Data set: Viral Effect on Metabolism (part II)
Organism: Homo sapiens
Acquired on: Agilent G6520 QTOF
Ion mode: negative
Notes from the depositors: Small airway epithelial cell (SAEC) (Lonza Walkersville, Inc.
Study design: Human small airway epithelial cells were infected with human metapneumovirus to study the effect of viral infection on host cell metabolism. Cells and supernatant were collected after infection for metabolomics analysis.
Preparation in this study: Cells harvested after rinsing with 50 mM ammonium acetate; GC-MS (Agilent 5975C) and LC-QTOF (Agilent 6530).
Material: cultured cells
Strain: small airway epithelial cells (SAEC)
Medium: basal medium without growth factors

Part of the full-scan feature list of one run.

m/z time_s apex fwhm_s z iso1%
249.035 661 3.1e3 26 - -
255.026 661 2.4e3 65 - -
273.041 661 1.7e3 28 - -
178.984 661 1.4e3 6 - -
562.798 661 1.1e3 26 - -
146.046 662 3.4e3 33 - -
249.079 662 1.9e3 15 - -
262.947 662 1.6e3 25 - -
518.959 662 1.3e3 50 - -
529.282 662 1.2e3 38 - -
246.899 663 2.1e3 50 - -
269.245 663 1.1e3 51 - -
584.937 663 1.1e3 6 - -
416.841 664 2.0e3 56 - -
269.042 664 1.8e3 62 - -
329.060 664 1.5e3 28 - -
430.973 664 1.3e3 44 - -
489.284 665 1.6e3 10 - -
271.027 665 1.1e3 9 - -
368.970 666 2.2e3 12 - -
98.952 666 2.1e3 108 - -
218.987 666 1.5e3 33 - -
449.282 666 1.2e3 28 - -
262.075 666 1.1e3 39 - -
258.985 667 2.1e3 70 - -
286.904 667 1.6e3 23 - -
222.929 668 1.5e3 46 - -
177.985 668 1.5e3 60 - -
350.868 669 2.4e3 82 - -
360.989 669 1.7e3 93 - -
273.044 669 1.5e3 7 - -
334.137 669 1.4e3 20 - -
475.295 669 1.4e3 8 - -
435.283 669 1.1e3 17 - -
255.103 669 1.1e3 15 - -
134.973 670 2.2e3 71 - -
302.945 670 1.3e3 18 - -
514.292 671 1.6e3 10 - -
380.979 671 1.2e3 5 - -
365.258 672 1.3e3 24 - -
371.073 672 1.2e3 33 - -
513.295 672 1.1e3 8 - -
249.038 673 3.4e3 9 - -
192.068 673 1.8e3 21 - -
275.220 673 1.5e3 23 - -
392.935 673 1.4e3 14 - -
463.291 673 1.3e3 17 - -
495.279 673 1.1e3 10 - -
286.911 674 1.7e3 17 - -
276.942 674 1.6e3 65 - -
387.030 674 1.1e3 17 - -
194.983 674 1.1e3 9 - -
325.034 675 1.4e3 9 - -
475.301 675 1.3e3 10 - -
207.199 675 1.1e3 52 - -
275.103 676 1.6e3 49 - -
165.017 676 1.2e3 11 - -
60.018 676 1.1e3 21 - -
475.293 677 1.4e3 15 - -
176.929 677 1.3e3 57 - -
478.971 678 1.3e3 16 - -
345.078 679 2.1e3 37 - -
473.278 679 1.8e3 38 - -
412.993 679 1.4e3 58 - -
513.287 679 1.3e3 15 - -
254.959 680 2.6e3 55 - -
358.167 681 1.7e3 62 - -
502.250 681 1.2e3 42 - -
276.051 681 1.2e3 30 - -
227.200 682 2.6e3 8 - -
201.024 682 1.3e3 32 - -
174.955 682 1.1e3 25 - -
365.108 682 1.1e3 9 - -
228.104 683 2.2e3 49 - -
291.095 683 2.1e3 19 - -
372.999 683 1.8e3 24 - -
319.089 683 1.5e3 8 - -
391.240 683 1.2e3 16 - -
325.023 684 1.9e3 17 - -
115.076 684 1.5e3 85 - -
275.055 684 1.4e3 15 - -
513.292 684 1.4e3 14 - -
418.251 684 1.4e3 33 - -
474.258 684 1.3e3 10 - -
371.183 684 1.2e3 21 - -
635.357 684 1.2e3 19 - -
609.353 685 1.5e3 47 - -
248.048 685 1.4e3 33 - -
529.286 685 1.4e3 37 - -
262.075 685 1.2e3 9 - -
580.378 685 1.1e3 25 - -
446.263 685 1.1e3 17 - -
227.202 686 2.1e3 5 - -
307.028 686 1.8e3 45 - -
497.275 686 1.2e3 31 - -
209.069 688 2.7e3 190 - -
274.054 688 2.5e3 77 - -
330.979 688 1.8e3 9 - -
351.096 688 1.1e3 7 - -
373.049 689 1.4e3 12 - -
